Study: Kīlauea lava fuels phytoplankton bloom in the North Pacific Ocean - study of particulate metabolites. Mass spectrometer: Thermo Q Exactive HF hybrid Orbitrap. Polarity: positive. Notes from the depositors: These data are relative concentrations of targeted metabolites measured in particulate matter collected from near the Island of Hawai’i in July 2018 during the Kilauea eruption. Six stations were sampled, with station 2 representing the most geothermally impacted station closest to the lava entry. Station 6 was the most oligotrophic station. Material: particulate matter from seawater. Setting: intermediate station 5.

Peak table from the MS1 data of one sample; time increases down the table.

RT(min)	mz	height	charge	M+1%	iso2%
8.70	101.7687	3.7e4	-	-	-
8.70	102.3008	3.5e4	-	-	-
8.70	181.1223	3.3e4	-	-	-
8.70	95.0496	2.0e5	-	-	-
8.70	167.0701	4.8e4	-	-	-
8.70	115.5574	3.8e4	-	-	-
8.71	343.2956	1.0e5	1	23	-
8.71	102.0917	6.1e4	-	-	-
8.71	124.0451	4.5e4	-	-	-
8.71	141.9835	4.2e4	-	-	-
8.71	211.1692	3.4e4	-	-	-
8.71	102.0424	6.0e4	-	-	-
8.71	277.1800	5.5e4	-	-	-
8.73	95.0496	2.0e5	-	-	-
8.73	156.9906	1.7e5	-	-	-
8.74	188.5634	2.1e5	-	-	-
8.74	209.0767	8.8e4	-	-	-
8.76	404.2069	1.6e5	1	22	-
8.76	387.1803	2.4e5	1	27	-
8.76	432.2383	1.0e5	1	31	-
8.76	102.0917	6.7e4	-	-	-
8.77	111.0206	4.6e5	-	-	-
8.77	267.1955	4.1e4	-	-	-
8.79	229.1799	7.2e4	-	-	-
8.79	141.9835	4.3e4	-	-	-
8.80	188.5634	1.7e5	-	-	-
8.80	222.6054	5.9e4	-	-	-
8.80	111.0233	4.7e4	-	-	-
8.81	167.0702	7.1e4	-	-	-
8.82	199.9880	7.1e5	-	-	-
8.82	195.1017	1.4e5	-	-	-
8.82	213.1849	5.1e4	-	-	-
8.83	156.9906	1.6e5	-	-	-
8.83	286.9419	1.6e5	-	-	-
8.84	138.9954	1.3e5	-	-	-
8.84	101.7687	3.8e4	-	-	-
8.84	102.3008	3.7e4	-	-	-
8.85	104.0307	6.1e5	-	-	-
8.85	102.0917	6.8e4	-	-	-
8.86	124.0433	1.2e5	-	-	-
8.86	167.0702	4.0e4	-	-	-
8.86	200.9909	3.3e4	-	-	-
8.86	124.0451	3.3e4	-	-	-
8.86	111.5220	3.9e4	-	-	-
8.87	209.0768	7.5e4	-	-	-
8.87	102.0424	6.0e4	-	-	-
8.87	197.0202	5.5e4	-	-	-
8.87	156.9907	1.6e5	-	-	-
8.87	102.0917	6.6e4	-	-	-
8.90	295.1905	1.6e5	1	20	-
8.90	277.1799	1.6e5	1	21	-
8.90	230.2480	8.2e4	-	-	-
8.90	167.0698	3.4e4	-	-	-
8.91	169.0088	6.2e4	-	-	-
8.91	156.9906	1.6e5	-	-	-
8.91	141.0221	3.6e4	-	-	-
8.92	267.1592	7.5e4	-	-	-
8.92	218.1571	3.4e4	-	-	-
8.92	293.2111	3.3e4	-	-	-
8.92	126.0055	7.4e4	-	-	-
8.92	102.0917	7.2e4	-	-	-
8.92	183.9886	4.4e4	-	-	-
8.93	156.9906	1.7e5	-	-	-
8.93	197.0201	6.0e4	-	-	-
8.94	111.0206	4.6e5	-	-	-
8.94	285.2060	4.4e4	-	-	-
8.95	307.2268	8.1e4	-	-	-
8.95	111.5221	4.5e4	-	-	-
8.95	325.2374	3.5e4	-	-	-
8.95	167.0702	3.4e4	-	-	-
8.97	315.1908	3.6e5	1	16	-
8.97	156.9906	1.8e5	-	-	-
8.97	244.2272	6.5e4	-	-	-
8.97	151.0052	4.0e4	-	-	-
8.97	183.9878	3.8e4	-	-	-
8.97	193.1021	2.3e5	1	19	-
8.97	251.1278	3.6e4	-	-	-
8.98	209.0768	1.0e5	-	-	-
8.98	136.0999	7.6e4	-	-	-
8.98	164.1009	4.7e4	-	-	-
8.98	141.9834	4.2e4	-	-	-
8.98	135.0966	7.6e5	1	13	-
8.98	192.0958	7.1e5	1	9	4
8.98	313.1787	2.0e5	-	-	-
8.98	359.2429	1.8e5	1	26	-
8.98	134.0903	1.4e5	-	-	-
8.98	355.1752	4.7e4	-	-	-
8.98	191.0895	4.3e4	-	-	-
8.98	231.1380	4.2e4	-	-	-
8.98	102.3008	3.6e4	-	-	-
8.98	217.1223	3.3e4	-	-	-
8.99	102.0916	7.5e4	-	-	-
8.99	307.0965	7.1e4	-	-	-
8.99	249.1486	3.3e4	-	-	-
9.00	183.9881	3.6e4	-	-	-
9.00	95.0496	1.8e5	-	-	-
9.02	102.0261	5.9e4	-	-	-
9.02	102.0423	5.5e4	-	-	-
9.02	269.2112	4.6e4	-	-	-
9.03	102.0916	6.9e4	-	-	-
9.03	102.0426	4.5e4	-	-	-
9.03	249.1850	1.0e5	1	17	-
9.03	265.1797	6.1e4	-	-	-
9.04	221.0768	9.4e4	-	-	-
9.04	102.0915	5.9e4	-	-	-
9.04	199.5656	3.6e4	-	-	-
9.04	245.1749	3.5e4	-	-	-
9.05	113.0359	1.2e5	-	-	-
9.05	209.0365	4.6e4	-	-	-
9.05	140.0213	4.8e5	-	-	-
9.05	157.0285	2.5e5	-	-	-
9.05	195.1210	1.7e5	-	-	-
9.05	212.0323	9.0e4	-	-	-
9.05	207.0176	3.2e4	-	-	-
9.06	199.9880	6.9e5	-	-	-
9.06	131.5525	3.3e4	-	-	-
9.06	156.9906	1.7e5	-	-	-
9.06	273.1048	1.0e5	-	-	-
9.06	275.4504	9.6e4	-	-	-
9.06	102.0916	7.1e4	-	-	-
9.06	101.7687	3.5e4	-	-	-
9.07	296.2560	4.9e4	-	-	-
9.07	141.9834	4.5e4	-	-	-
9.07	274.0348	4.5e4	-	-	-
9.07	197.1536	3.5e4	-	-	-
9.07	274.5109	3.2e4	-	-	-
9.07	111.5411	4.3e5	-	-	-
9.07	188.5634	2.0e5	-	-	-
9.07	224.0117	1.3e5	-	-	-
9.07	222.6062	8.5e4	-	-	-
9.07	184.0374	7.8e4	-	-	-
9.07	112.0375	4.4e4	-	-	-
9.07	318.2811	3.4e4	-	-	-
9.08	185.0234	2.4e5	-	-	-
9.08	111.5380	6.6e4	-	-	-
9.08	256.2633	5.3e4	-	-	-
9.08	116.1437	5.1e4	-	-	-
9.08	95.0489	1.6e5	-	-	-
9.09	186.2216	1.2e5	-	-	-
9.09	102.0917	6.8e4	-	-	-
9.09	319.1539	4.8e4	-	-	-
9.09	200.9912	4.3e4	-	-	-
9.09	150.9959	3.6e4	-	-	-
9.10	198.0173	3.8e4	-	-	-
9.11	111.0206	4.8e5	-	-	-
9.11	141.9835	4.6e4	-	-	-
9.12	156.9906	1.8e5	-	-	-
9.12	254.2115	6.1e4	-	-	-
9.12	272.2221	6.1e4	-	-	-
9.12	382.0568	5.0e4	-	-	-
9.13	421.3174	9.9e4	1	27	-
9.13	398.2415	6.4e4	-	-	-
9.13	393.2861	5.6e5	1	23	3
9.13	376.2596	5.5e5	1	24	-
9.13	143.0109	2.7e5	-	-	-
9.13	183.9886	5.5e4	-	-	-
9.13	102.0257	4.8e4	-	-	-
9.14	267.1955	1.1e5	1	24	-
9.14	222.6040	6.3e4	-	-	-
9.16	209.1901	7.6e4	-	-	-
9.16	191.1795	3.7e4	-	-	-
9.16	227.2006	1.9e5	1	12	-
9.17	156.9906	1.4e5	-	-	-
9.17	99.0141	3.6e4	-	-	-
9.18	180.0219	3.5e4	-	-	-
9.18	111.0208	3.9e5	-	-	-
9.19	199.9880	6.6e5	-	-	-
9.19	156.9907	1.6e5	-	-	-
9.19	111.5223	5.7e4	-	-	-
9.19	269.2112	4.4e4	-	-	-
9.20	95.0444	3.4e5	-	-	-
9.20	325.2163	6.1e4	-	-	-
9.20	318.3004	5.6e5	1	20	-
9.20	102.0917	6.9e4	-	-	-
9.20	200.9913	3.8e4	-	-	-
9.21	102.5328	3.8e5	-	-	-
9.21	101.7687	3.2e4	-	-	-
9.22	341.1959	4.8e4	-	-	-
9.22	414.2852	3.8e4	-	-	-
9.23	156.9906	1.6e5	-	-	-
9.23	295.1905	1.1e5	1	19	-
9.23	285.1333	3.4e4	-	-	-
9.23	188.5635	2.1e5	2	12	-
9.23	288.2534	6.8e4	-	-	-
9.24	210.0354	3.6e4	-	-	-
9.24	321.2426	9.4e4	-	-	-
9.24	288.9389	5.9e4	-	-	-
9.24	141.9835	4.4e4	-	-	-
9.25	156.9906	1.6e5	-	-	-
9.25	279.2319	4.0e4	-	-	-
9.25	102.0264	6.3e4	-	-	-
9.26	183.9884	3.9e4	-	-	-
9.27	188.5634	2.2e5	-	-	-
9.28	141.9833	3.3e4	-	-	-
9.29	209.0767	8.4e4	-	-	-
9.29	244.2635	9.5e4	-	-	-
9.30	415.2115	6.1e4	-	-	-
9.30	154.0049	6.2e4	-	-	-
9.31	188.5634	1.7e5	-	-	-
9.31	200.9911	3.5e4	-	-	-
